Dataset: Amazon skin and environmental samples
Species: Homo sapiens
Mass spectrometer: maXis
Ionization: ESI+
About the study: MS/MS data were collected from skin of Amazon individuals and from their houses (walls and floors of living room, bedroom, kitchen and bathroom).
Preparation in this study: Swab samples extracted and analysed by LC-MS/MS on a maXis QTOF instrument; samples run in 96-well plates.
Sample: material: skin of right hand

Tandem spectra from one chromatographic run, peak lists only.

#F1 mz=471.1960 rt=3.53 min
[86.0947, 13.8%]
[87.1030, 14.6%]
[162.1081, 15.6%]
[206.0922, 13.2%]
[223.0255, 14.0%]
[223.1294, 14.0%]
[237.1551, 14.6%]
[247.0939, 59.4%]
[248.0936, 13.4%]
[249.0729, 12.8%]
[249.1514, 13.8%]
[255.1239, 16.6%]
[265.1049, 18.1%]
[322.3100, 22.9%]
[335.3456, 13.2%]
[424.4204, 14.2%]
[439.2735, 14.0%]
[469.4809, 100.0%]

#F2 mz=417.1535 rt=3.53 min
[146.0606, 13.7%]
[167.0702, 100.0%]
[173.0586, 30.9%]
[176.0807, 20.0%]
[181.0470, 27.8%]
[193.0871, 14.1%]
[195.0955, 15.4%]
[205.0856, 13.3%]
[223.9647, 17.8%]
[235.0952, 25.7%]
[269.0915, 13.9%]
[283.1100, 13.5%]
[324.9534, 13.5%]
[325.1505, 14.8%]
[328.9904, 14.6%]
[387.1379, 13.9%]
[415.1430, 16.1%]
[417.1528, 46.5%]

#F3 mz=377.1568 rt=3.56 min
[108.0521, 20.3%]
[135.0787, 26.7%]
[137.0576, 24.9%]
[151.0396, 73.3%]
[153.0529, 43.3%]
[163.0752, 100.0%]
[177.0568, 20.9%]
[178.0627, 30.3%]
[178.0913, 21.5%]
[179.0763, 33.9%]
[181.0874, 40.3%]
[189.0912, 22.1%]
[207.1017, 28.2%]
[235.0949, 20.9%]
[327.0927, 20.3%]
[327.1202, 26.4%]
[333.0668, 22.1%]
[377.1603, 25.1%]

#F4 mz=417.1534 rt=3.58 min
[115.0582, 23.0%]
[141.1625, 17.6%]
[147.0811, 18.2%]
[167.0694, 80.9%]
[168.0785, 20.6%]
[172.0936, 23.3%]
[173.0565, 32.7%]
[177.0502, 18.5%]
[181.0506, 44.8%]
[195.0585, 18.5%]
[195.0945, 30.9%]
[205.0817, 31.8%]
[209.0768, 20.3%]
[235.0961, 20.6%]
[247.1178, 20.9%]
[323.0925, 22.1%]
[357.6729, 19.4%]
[417.1504, 100.0%]

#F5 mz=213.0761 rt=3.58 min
[94.0416, 29.4%]
[97.9923, 35.0%]
[109.0713, 39.2%]
[124.0495, 28.0%]
[127.0612, 25.2%]
[130.0841, 35.0%]
[154.0617, 60.8%]
[176.0807, 25.9%]
[179.8520, 4.2%]
[181.0496, 100.0%]
[182.0567, 32.9%]
[195.1229, 30.1%]
[197.0884, 43.4%]
[201.0461, 28.7%]
[201.0800, 36.4%]
[213.0781, 93.0%]

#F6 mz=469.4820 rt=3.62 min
[86.0984, 13.3%]
[89.0640, 11.1%]
[121.1089, 13.6%]
[124.0827, 9.3%]
[159.0799, 9.6%]
[198.1169, 11.5%]
[211.1114, 12.6%]
[221.1295, 10.1%]
[237.1644, 9.8%]
[245.1510, 9.3%]
[247.0906, 19.9%]
[274.1571, 10.3%]
[276.1324, 10.8%]
[281.0467, 11.6%]
[383.0237, 11.5%]
[403.2516, 9.3%]
[410.2321, 13.6%]
[469.4832, 100.0%]

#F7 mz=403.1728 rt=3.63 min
[94.0378, 48.3%]
[118.0545, 47.6%]
[150.0690, 44.1%]
[151.0765, 41.4%]
[151.1596, 59.3%]
[162.0702, 46.2%]
[167.0704, 100.0%]
[195.1070, 57.2%]
[204.0782, 80.0%]
[220.1079, 45.5%]
[236.0757, 55.2%]
[247.0815, 40.7%]
[248.1546, 47.6%]
[249.1149, 53.1%]
[257.0688, 38.6%]
[284.0610, 50.3%]
[355.1172, 61.4%]
[385.1670, 97.9%]

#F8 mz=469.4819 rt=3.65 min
[79.0526, 10.6%]
[113.0603, 11.8%]
[134.1054, 11.3%]
[147.0763, 10.0%]
[177.0555, 11.1%]
[177.1216, 13.3%]
[221.1371, 9.7%]
[223.1710, 9.7%]
[223.8100, 14.3%]
[233.0764, 12.0%]
[258.8176, 12.4%]
[274.1668, 11.3%]
[279.1667, 10.0%]
[322.3025, 20.3%]
[367.3744, 12.7%]
[425.4299, 12.4%]
[455.2371, 10.2%]
[469.4831, 100.0%]

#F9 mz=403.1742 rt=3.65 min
[93.0686, 20.5%]
[95.0895, 27.0%]
[120.0523, 21.7%]
[145.1035, 22.1%]
[167.0732, 87.8%]
[182.0958, 27.4%]
[183.1006, 20.5%]
[187.0747, 97.0%]
[192.1049, 25.9%]
[195.0590, 23.6%]
[209.0798, 32.7%]
[216.0709, 27.8%]
[219.1021, 100.0%]
[231.0966, 27.8%]
[235.1296, 27.8%]
[239.2416, 20.9%]
[321.1051, 34.2%]
[334.0545, 22.8%]

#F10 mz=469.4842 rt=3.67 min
[93.0686, 11.2%]
[109.0629, 14.3%]
[123.1212, 14.7%]
[133.0851, 12.0%]
[144.0755, 13.3%]
[170.0135, 12.2%]
[214.9879, 12.5%]
[221.1175, 10.8%]
[253.0893, 10.8%]
[294.1676, 14.1%]
[294.2733, 11.0%]
[339.1754, 10.4%]
[351.3394, 11.2%]
[366.2167, 12.2%]
[367.3742, 25.5%]
[390.2238, 12.6%]
[425.4256, 10.4%]
[469.4828, 100.0%]

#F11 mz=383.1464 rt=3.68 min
[109.0629, 37.4%]
[137.0963, 43.5%]
[149.0963, 27.2%]
[177.0554, 38.1%]
[231.1076, 44.2%]
[251.0345, 38.1%]
[253.7349, 28.6%]
[258.0760, 36.7%]
[263.1049, 40.8%]
[297.0388, 33.3%]
[313.0479, 26.5%]
[339.0619, 26.5%]
[355.1206, 49.0%]
[358.1279, 28.6%]
[365.1371, 36.1%]
[381.1231, 27.2%]
[381.2201, 30.6%]
[383.1425, 100.0%]

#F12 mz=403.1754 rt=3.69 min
[127.0499, 68.8%]
[143.0964, 68.8%]
[167.0693, 98.1%]
[179.0701, 56.0%]
[187.0730, 100.0%]
[189.0854, 60.5%]
[207.0710, 78.9%]
[216.0746, 86.2%]
[219.0958, 67.0%]
[221.1187, 72.5%]
[231.0986, 65.1%]
[250.0935, 62.4%]
[279.1100, 63.3%]
[281.8201, 67.9%]
[288.0754, 62.4%]
[295.0991, 55.0%]
[322.1245, 56.9%]
[373.1676, 85.3%]
